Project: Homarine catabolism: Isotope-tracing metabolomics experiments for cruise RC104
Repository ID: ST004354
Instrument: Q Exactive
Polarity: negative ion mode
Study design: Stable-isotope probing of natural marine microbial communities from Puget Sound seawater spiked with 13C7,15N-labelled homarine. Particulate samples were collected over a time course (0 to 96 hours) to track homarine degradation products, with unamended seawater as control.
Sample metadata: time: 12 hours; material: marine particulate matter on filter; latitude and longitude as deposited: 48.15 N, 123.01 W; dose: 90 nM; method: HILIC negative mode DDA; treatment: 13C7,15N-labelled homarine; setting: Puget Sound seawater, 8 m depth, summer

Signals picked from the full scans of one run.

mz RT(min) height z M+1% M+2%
261.9128 14.07 2.6e4 - - -
250.9219 14.07 1.9e4 - - -
255.9226 14.07 1.3e4 - - -
230.9542 14.07 1.2e4 - - -
61.1150 14.10 7.5e4 - - -
211.2789 14.10 4.3e4 - - -
144.9743 14.10 2.7e4 - - -
316.8934 14.10 1.4e4 - - -
136.9782 14.10 1.3e4 - - -
200.9530 14.12 1.6e4 - - -
245.9134 14.12 1.4e4 - - -
149.0081 14.12 1.3e4 - - -
262.9118 14.12 1.3e4 - - -
271.9002 14.16 1.5e4 - - -
87.0187 14.16 1.4e4 - - -
136.0505 14.18 8.4e4 - - -
122.0347 14.18 7.7e4 - - -
131.0351 14.18 7.5e4 - - -
68.0129 14.18 6.6e4 - - -
107.0238 14.18 5.5e4 - - -
95.0238 14.18 5.4e4 - - -
175.0617 14.18 4.2e4 - - -
125.0344 14.18 3.9e4 - - -
138.0661 14.18 3.8e4 - - -
189.0773 14.18 3.3e4 - - -
96.0554 14.18 3.2e4 - - -
65.9972 14.18 2.9e4 - - -
172.0619 14.18 2.7e4 - - -
238.9482 14.18 2.4e4 - - -
198.0778 14.18 2.3e4 - - -
110.0428 14.18 2.2e4 - - -
150.0298 14.18 2.2e4 - - -
251.9204 14.18 2.1e4 - - -
94.0285 14.18 1.7e4 - - -
140.0454 14.18 1.6e4 - - -
127.0501 14.18 1.6e4 - - -
110.0235 14.18 1.2e4 - - -
100.0026 14.18 1.1e4 - - -
61.0166 14.21 8.1e4 - - -
121.0283 14.21 2.9e4 - - -
272.4010 14.21 1.3e4 - - -
96.9104 14.21 1.2e4 - - -
212.1168 14.21 1.2e4 - - -
134.9847 14.21 1.2e4 - - -
94.9629 14.23 4.9e4 - - -
96.0077 14.23 2.0e4 - - -
318.8861 14.23 1.7e4 - - -
190.0726 14.23 1.7e4 - - -
259.0222 14.23 1.6e4 - - -
139.0501 14.23 1.2e4 - - -
211.9114 14.25 3.7e4 - - -
212.9273 14.25 1.6e4 - - -
166.0613 14.25 1.4e4 - - -
92.9743 14.25 1.3e4 - - -
168.9802 14.25 1.3e4 - - -
151.0503 14.25 1.2e4 - - -
208.9491 14.27 4.2e4 - - -
296.8974 14.27 1.8e4 - - -
206.1622 14.29 1.7e4 - - -
228.9331 14.29 1.1e4 - - -
248.9729 14.32 1.5e4 - - -
211.2790 14.33 4.1e4 - - -
125.8991 14.33 1.4e4 - - -
252.9209 14.35 4.1e4 - - -
256.8765 14.38 5.6e4 - - -
212.2368 14.38 3.6e4 - - -
105.0445 14.40 8.7e4 - - -
163.0616 14.40 7.1e4 - - -
210.9073 14.40 6.0e4 - - -
108.0190 14.40 3.8e4 - - -
133.0508 14.42 5.0e4 - - -
272.8542 14.43 5.0e4 - - -
111.0551 14.75 5.5e4 - - -
215.0093 14.77 8.4e4 - - -
212.8744 14.77 8.1e4 - - -
336.8334 14.80 6.9e4 - - -
123.6650 14.80 4.8e4 - - -
212.0174 14.81 4.8e4 - - -
141.0003 14.88 7.7e4 - - -
175.0615 14.88 4.8e4 - - -
61.0038 14.88 3.7e4 - - -
211.9120 14.90 3.8e4 - - -
96.7128 14.91 5.8e4 - - -
121.0395 14.91 5.6e4 - - -
66.0085 14.91 5.6e4 - - -
186.0777 14.91 4.6e4 - - -
146.0713 14.91 3.5e4 - - -
177.0773 14.91 3.4e4 - - -
97.0477 14.91 3.3e4 - - -
88.9867 14.95 8.3e4 - - -
95.9789 14.95 5.7e4 - - -
65.9973 14.95 3.8e4 - - -
152.0455 14.97 2.6e4 - - -
61.0363 14.99 5.8e4 - - -
211.2796 14.99 4.4e4 - - -
211.7864 14.99 1.2e4 - - -
210.9075 15.01 5.7e4 - - -
238.8784 15.01 4.9e4 - - -
212.1317 15.01 3.3e4 - - -
196.9276 15.01 2.8e4 - - -
176.9318 15.03 5.6e4 - - -
78.9176 15.03 2.3e4 - - -
296.8691 15.03 1.4e4 - - -
104.0241 15.03 1.3e4 - - -
76.9867 15.05 1.8e4 - - -
141.0003 15.10 6.5e4 - - -
108.0555 15.10 2.8e4 - - -
94.0286 15.10 2.4e4 - - -
133.0590 15.10 2.1e4 - - -
88.0027 15.10 2.1e4 - - -
89.0132 15.10 1.8e4 - - -
160.0619 15.10 1.5e4 - - -
193.0724 15.10 1.4e4 - - -
183.0668 15.10 1.4e4 - - -
199.1696 15.10 1.4e4 - - -
192.9094 15.10 1.3e4 - - -
178.9293 15.10 1.2e4 - - -
123.9009 15.12 3.2e4 - - -
268.8985 15.12 2.8e4 - - -
308.8910 15.12 1.5e4 - - -
99.0551 15.12 1.3e4 - - -
212.0172 15.14 3.4e4 - - -
125.8988 15.18 1.4e4 - - -
131.0351 15.21 7.8e4 - - -
150.9584 15.21 3.7e4 - - -
146.0349 15.21 2.9e4 - - -
151.0503 15.21 1.4e4 - - -
94.9629 15.23 4.7e4 - - -
234.9227 15.23 2.7e4 - - -
252.9209 15.25 3.7e4 - - -
121.0282 15.25 2.9e4 - - -
284.2675 15.25 1.4e4 - - -
143.9779 15.27 1.7e4 - - -
212.1308 15.29 3.5e4 - - -
202.0727 15.29 2.8e4 - - -
190.0726 15.29 2.0e4 - - -
132.8667 15.29 1.7e4 - - -
158.0462 15.29 1.7e4 - - -
107.0367 15.29 1.6e4 - - -
102.9874 15.29 1.5e4 - - -
117.0194 15.31 1.8e4 - - -
203.0931 15.31 1.3e4 - - -
158.9553 15.31 1.3e4 - - -
248.9730 15.31 1.2e4 - - -
128.9668 15.36 2.8e4 - - -
61.0164 15.38 4.2e4 - - -
199.9564 15.42 1.1e4 - - -
150.9584 15.44 3.6e4 - - -
162.8925 15.44 1.5e4 - - -
94.0285 15.47 2.8e4 - - -
94.0033 15.47 2.6e4 - - -
76.9867 15.47 2.0e4 - - -
69.0081 15.47 2.0e4 - - -
104.0241 15.47 1.9e4 - - -
225.0887 15.47 1.5e4 - - -
188.0569 15.47 1.4e4 - - -
162.0775 15.47 1.4e4 - - -
221.1540 15.47 1.2e4 - - -
108.0442 15.47 1.2e4 - - -
141.0295 15.47 1.2e4 - - -
100.0026 15.49 1.5e4 - - -
63.9912 15.53 1.4e4 - - -
114.9850 15.53 1.3e4 - - -
142.0400 15.53 1.2e4 - - -
147.0190 15.53 1.1e4 - - -
134.9596 15.55 2.8e4 - - -
138.9132 15.57 1.3e4 - - -
131.0351 15.60 7.1e4 - - -
121.0282 15.60 2.2e4 - - -
96.9104 15.60 1.6e4 - - -
274.9445 15.60 1.2e4 - - -
159.8928 15.62 1.4e4 - - -
257.9472 15.62 1.3e4 - - -
215.0822 15.64 1.5e4 - - -
157.0107 15.64 1.2e4 - - -
188.9536 15.68 3.3e4 - - -
116.9583 15.68 1.6e4 - - -
125.8989 15.68 1.4e4 - - -
212.0187 15.70 3.3e4 - - -
157.9969 15.70 1.4e4 - - -
61.0168 15.72 8.6e4 - - -
211.9113 15.72 5.5e4 - - -
212.2364 15.72 4.1e4 - - -
212.1312 15.72 3.6e4 - - -
194.9298 15.72 3.1e4 - - -
187.0617 15.77 2.7e4 - - -
69.0081 15.77 1.4e4 - - -
61.0364 15.79 2.1e4 - - -
261.9131 15.79 1.8e4 - - -
222.9142 15.79 1.2e4 - - -
251.9205 15.79 1.2e4 - - -
61.1149 15.81 8.2e4 - - -
155.9993 15.83 3.1e4 - - -
241.9229 15.83 1.9e4 - - -
212.0259 15.83 1.5e4 - - -
61.0256 15.85 1.3e4 - - -
134.9847 15.87 1.5e4 - - -
90.0084 15.89 4.8e4 - - -
194.9299 15.89 2.9e4 - - -
188.0570 15.89 1.6e4 - - -
191.0931 15.89 1.2e4 - - -
212.0169 15.91 3.4e4 - - -
105.9346 15.91 2.2e4 - - -
293.1757 15.91 1.3e4 - - -
61.0034 15.91 1.2e4 - - -
121.0282 15.93 3.1e4 - - -
230.9543 15.93 1.6e4 - - -
61.0168 15.96 8.0e4 - - -
131.0351 15.98 8.2e4 - - -
135.0552 15.98 2.7e4 - - -
211.9120 15.98 2.3e4 - - -
120.0191 15.98 1.8e4 - - -
117.0193 15.98 1.1e4 - - -
198.0779 16.00 2.3e4 - - -
164.0455 16.00 2.2e4 - - -
146.0964 16.00 1.9e4 - - -
201.0774 16.00 1.7e4 - - -
110.0235 16.00 1.6e4 - - -
220.9441 16.00 1.6e4 - - -
158.0461 16.00 1.4e4 - - -
141.0003 16.02 6.6e4 - - -
340.9161 16.02 1.4e4 - - -
262.9014 16.02 1.2e4 - - -
196.9275 16.04 1.6e4 - - -
102.9874 16.04 1.4e4 - - -
184.0066 16.04 1.3e4 - - -
61.0253 16.04 1.3e4 - - -
194.9693 16.06 1.2e4 - - -
61.1149 16.08 7.7e4 - - -
61.0167 16.08 4.5e4 - - -
174.9402 16.08 3.7e4 - - -
215.9930 16.08 2.2e4 - - -
211.0665 16.08 1.3e4 - - -
232.9643 16.08 1.3e4 - - -
138.9364 16.08 1.3e4 - - -
212.0545 16.10 8.5e4 - - -
211.2790 16.10 4.7e4 - - -
94.0033 16.10 3.6e4 - - -
119.0238 16.10 3.0e4 - - -
274.9089 16.10 2.1e4 - - -
137.0458 16.10 1.9e4 - - -
160.0618 16.10 1.6e4 - - -
147.0301 16.10 1.5e4 - - -
154.0864 16.10 1.4e4 - - -
194.9051 16.10 1.3e4 - - -
141.0003 16.13 7.2e4 - - -
61.9980 16.15 3.0e4 - - -
212.0181 16.17 3.3e4 - - -
228.0695 16.17 1.8e4 - - -
326.8748 16.17 1.5e4 - - -
296.8974 16.19 1.9e4 - - -
61.0205 16.19 1.3e4 - - -
212.1239 16.19 1.2e4 - - -
107.0238 16.21 8.1e4 - - -
131.0351 16.21 7.7e4 - - -
169.0509 16.21 1.4e4 - - -
220.9158 16.21 1.3e4 - - -
220.9440 16.23 1.8e4 - - -
245.9133 16.25 1.7e4 - - -
199.9564 16.25 1.5e4 - - -
92.9743 16.25 1.5e4 - - -
212.2383 16.27 2.8e4 - - -
164.9384 16.27 2.7e4 - - -
121.0282 16.27 2.2e4 - - -
67.0288 16.27 1.1e4 - - -
166.0534 16.30 4.5e4 - - -
157.0104 16.30 1.2e4 - - -
150.9584 16.31 5.0e4 - - -
212.1324 16.31 3.1e4 - - -
133.0589 16.31 2.8e4 - - -
161.0822 16.31 1.9e4 - - -
117.0193 16.31 1.8e4 - - -
212.1227 16.31 1.7e4 - - -
156.0557 16.31 1.7e4 - - -
95.9748 16.31 1.3e4 - - -
125.0708 16.31 1.2e4 - - -
115.0289 16.31 1.2e4 - - -
206.1623 16.33 1.5e4 - - -
199.1695 16.33 1.5e4 - - -
356.8939 16.36 1.5e4 - - -
121.0282 16.38 2.7e4 - - -
61.1150 16.40 8.8e4 - - -
66.0084 16.40 4.9e4 - - -
191.0566 16.40 1.9e4 - - -
116.0340 16.40 1.6e4 - - -
107.0431 16.42 8.2e4 - - -
131.0351 16.42 7.0e4 - - -
160.0506 16.42 3.4e4 - - -
250.9219 16.42 1.8e4 - - -
115.0500 16.42 1.5e4 - - -
94.9629 16.44 4.4e4 - - -
121.0281 16.44 2.9e4 - - -
216.0884 16.44 2.0e4 - - -
89.0131 16.44 1.7e4 - - -
96.9104 16.44 1.7e4 - - -
84.0271 16.44 1.6e4 - - -
92.0322 16.44 1.6e4 - - -
160.9533 16.44 1.4e4 - - -
184.0620 16.44 1.2e4 - - -
61.9980 16.47 2.4e4 - - -
61.0258 16.47 1.5e4 - - -
115.0136 16.48 1.1e4 - - -
227.0574 16.48 1.1e4 - - -
306.8996 16.50 1.3e4 - - -
158.9553 16.50 1.2e4 - - -
61.0171 16.53 5.3e4 - - -
208.9492 16.53 4.2e4 - - -
121.0282 16.55 2.5e4 - - -
251.4223 16.55 1.4e4 - - -
262.9117 16.55 1.2e4 - - -
157.9969 16.57 1.2e4 - - -
143.9145 16.59 4.3e4 - - -
118.0078 16.59 1.7e4 - - -
273.9248 16.59 1.2e4 - - -
264.9102 16.64 2.2e4 - - -
264.4118 16.64 1.9e4 - - -
200.9530 16.64 1.8e4 - - -
135.0347 16.64 1.2e4 - - -
61.1149 16.66 6.8e4 - - -
211.2791 16.66 4.0e4 - - -
245.9133 16.66 2.1e4 - - -
157.0107 16.66 1.5e4 - - -
61.0256 16.66 1.4e4 - - -
61.0360 16.68 4.1e4 - - -
314.8809 16.68 1.6e4 - - -
211.9386 16.68 1.4e4 - - -
114.9328 16.68 1.4e4 - - -
212.3618 16.68 1.2e4 - - -
209.0087 16.70 4.7e4 - - -
165.0184 16.70 2.7e4 - - -
61.1154 16.70 1.8e4 - - -
293.1759 16.70 1.7e4 - - -
150.9584 16.72 4.9e4 - - -
121.0282 16.72 3.2e4 - - -
137.0457 16.72 1.2e4 - - -
250.9627 16.74 1.3e4 - - -
95.0601 16.74 1.2e4 - - -
131.0814 16.74 1.1e4 - - -
146.0712 16.76 2.8e4 - - -
212.1223 16.76 1.6e4 - - -
135.0664 16.76 1.2e4 - - -
136.9389 16.80 5.5e4 - - -
99.9245 16.80 4.4e4 - - -
258.9106 16.80 1.2e4 - - -
61.0364 16.83 2.9e4 - - -
138.9132 16.83 1.5e4 - - -
212.9274 16.83 1.5e4 - - -
187.9299 16.83 1.4e4 - - -
100.9448 16.83 1.1e4 - - -
212.1307 16.85 3.5e4 - - -
194.9051 16.85 2.1e4 - - -
280.9053 16.85 1.5e4 - - -
304.8862 16.85 1.2e4 - - -
211.9117 16.86 4.6e4 - - -
220.9440 16.86 1.4e4 - - -
290.9221 16.88 1.8e4 - - -
254.9127 16.88 1.7e4 - - -
152.9825 16.88 1.3e4 - - -
117.9274 16.90 2.9e4 - - -
129.0545 16.90 1.8e4 - - -
156.9384 16.90 1.8e4 - - -
178.0614 16.90 1.7e4 - - -
203.0930 16.90 1.4e4 - - -
222.9142 16.90 1.2e4 - - -
93.0081 16.93 4.5e4 - - -
187.0617 16.93 2.7e4 - - -
191.0566 16.93 1.3e4 - - -
126.0296 16.95 2.1e4 - - -
161.0823 16.95 1.8e4 - - -
136.9782 16.95 1.7e4 - - -
193.0724 16.95 1.7e4 - - -
251.4223 16.95 1.6e4 - - -
205.0726 16.95 1.5e4 - - -
166.9514 16.95 1.4e4 - - -
115.0289 16.95 1.3e4 - - -
251.9207 16.95 1.2e4 - - -
159.0302 16.95 1.2e4 - - -
80.0104 16.97 2.4e4 - - -
164.0819 16.97 1.9e4 - - -
92.9743 16.97 1.4e4 - - -
326.8750 16.97 1.3e4 - - -
125.8988 16.97 1.2e4 - - -
66.0085 16.99 5.4e4 - - -
138.0661 16.99 5.0e4 - - -
211.2786 16.99 4.1e4 - - -
140.0454 16.99 2.5e4 - - -
137.0457 16.99 2.0e4 - - -
61.0021 16.99 1.7e4 - - -
151.0502 16.99 1.6e4 - - -
151.0614 16.99 1.6e4 - - -
356.8938 16.99 1.5e4 - - -
228.0884 16.99 1.5e4 - - -
61.0033 16.99 1.3e4 - - -
149.0458 17.02 4.1e4 - - -
94.0033 17.02 2.2e4 - - -
67.0288 17.02 1.5e4 - - -
191.0931 17.02 1.4e4 - - -
123.0300 17.02 1.3e4 - - -
141.0294 17.02 1.1e4 - - -
162.0774 17.06 1.5e4 - - -
